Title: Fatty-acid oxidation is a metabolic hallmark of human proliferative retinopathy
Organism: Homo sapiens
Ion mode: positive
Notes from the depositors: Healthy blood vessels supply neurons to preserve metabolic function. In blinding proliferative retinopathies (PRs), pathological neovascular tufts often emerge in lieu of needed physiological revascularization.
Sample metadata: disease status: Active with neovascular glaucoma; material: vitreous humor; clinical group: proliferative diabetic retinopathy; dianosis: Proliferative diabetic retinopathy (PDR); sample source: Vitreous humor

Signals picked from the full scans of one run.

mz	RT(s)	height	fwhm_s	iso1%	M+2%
327.078	106	4.3e5	4	-	-
253.216	106	4.0e5	8	-	-
353.138	106	2.9e5	4	-	-
339.289	106	2.7e5	6	-	-
307.263	106	2.4e5	6	-	-
405.159	106	2.4e5	4	-	-
287.237	106	2.4e5	5	-	-
271.227	106	2.3e5	5	-	-
273.185	106	2.3e5	4	-	-
221.117	106	2.3e5	5	-	-
327.253	106	1.9e5	7	-	-
295.263	106	1.6e5	6	-	-
637.341	106	1.6e5	3	-	-
351.289	106	1.4e5	5	-	-
518.259	106	1.4e5	4	-	-
231.102	106	1.4e5	3	-	-
237.221	106	1.4e5	7	-	-
125.132	106	9.3e4	4	-	-
442.170	106	1.2e6	4	21	-
116.053	106	1.1e6	6	-	-
249.112	106	9.5e5	4	16	-
446.238	106	5.4e5	5	27	-
268.082	106	3.5e5	4	-	-
366.373	106	3.5e5	4	-	-
263.237	106	2.6e5	6	-	-
156.138	106	2.4e5	9	-	-
331.146	106	2.3e5	3	-	-
553.390	106	2.1e5	4	-	-
183.174	106	1.6e5	8	-	-
303.232	106	1.5e5	8	-	-
367.284	106	1.5e5	5	-	-
314.269	106	1.3e5	4	-	-
251.237	106	1.3e5	5	-	-
225.221	106	1.2e5	8	-	-
297.058	106	1.1e5	3	-	-
526.431	106	9.7e4	78	-	-
133.065	107	1.7e6	3	-	-
149.060	107	1.6e6	4	-	-
123.080	107	1.4e6	4	-	-
269.247	107	1.1e6	4	18	-
578.259	107	7.5e5	4	29	-
281.102	107	5.5e5	6	-	-
241.216	107	4.0e5	6	-	-
512.416	107	3.9e5	3	-	-
413.196	107	3.5e5	13	-	-
734.276	107	3.4e5	5	-	-
255.232	107	3.0e5	5	-	-
355.284	107	2.8e5	6	-	-
325.201	107	2.6e5	14	-	-
165.164	107	2.2e5	10	-	-
425.144	107	2.2e5	3	-	-
235.206	107	2.1e5	8	-	-
309.242	107	2.0e5	8	-	-
323.258	107	1.9e5	7	-	-
315.123	107	1.8e5	3	-	-
477.297	107	1.8e5	3	-	-
177.164	107	1.4e5	10	-	-
411.311	107	1.3e5	6	-	-
381.300	107	1.3e5	5	-	-
325.274	107	1.3e5	9	-	-
203.179	107	1.2e5	7	-	-
383.279	107	1.1e5	7	-	-
297.242	107	7.3e5	6	21	-
279.232	107	4.6e5	7	-	-
167.034	107	4.3e5	9	-	-
362.217	107	4.1e5	9	-	-
267.232	107	3.0e5	7	-	-
273.221	107	2.9e5	5	-	-
137.132	107	2.9e5	11	-	-
293.247	107	2.7e5	5	-	-
269.211	107	2.7e5	9	-	-
177.055	107	2.4e5	4	-	-
291.232	107	2.4e5	7	-	-
443.206	107	2.2e5	5	-	-
399.193	107	2.2e5	3	-	-
305.247	107	2.0e5	8	-	-
223.206	107	2.0e5	7	-	-
583.215	107	1.9e5	2	-	-
205.195	107	1.5e5	8	-	-
254.183	107	1.5e5	6	-	-
211.206	107	1.4e5	5	-	-
341.269	107	1.4e5	5	-	-
619.199	107	1.4e5	2	-	-
365.305	107	1.3e5	6	-	-
369.263	107	1.3e5	6	-	-
335.258	107	1.2e5	5	-	-
395.316	107	1.2e5	5	-	-
514.192	107	1.0e5	3	-	-
239.237	107	9.5e4	6	-	-
413.217	108	1.7e6	5	28	-
295.227	108	9.3e5	6	22	-
430.243	108	5.7e5	5	19	-
614.244	108	5.2e5	4	37	-
261.112	108	4.6e5	4	-	-
502.264	108	4.5e5	7	32	-
239.200	108	4.1e5	7	-	-
597.217	108	2.6e5	4	-	-
225.185	108	2.5e5	10	-	-
271.206	108	2.2e5	5	-	-
337.274	108	2.1e5	6	-	-
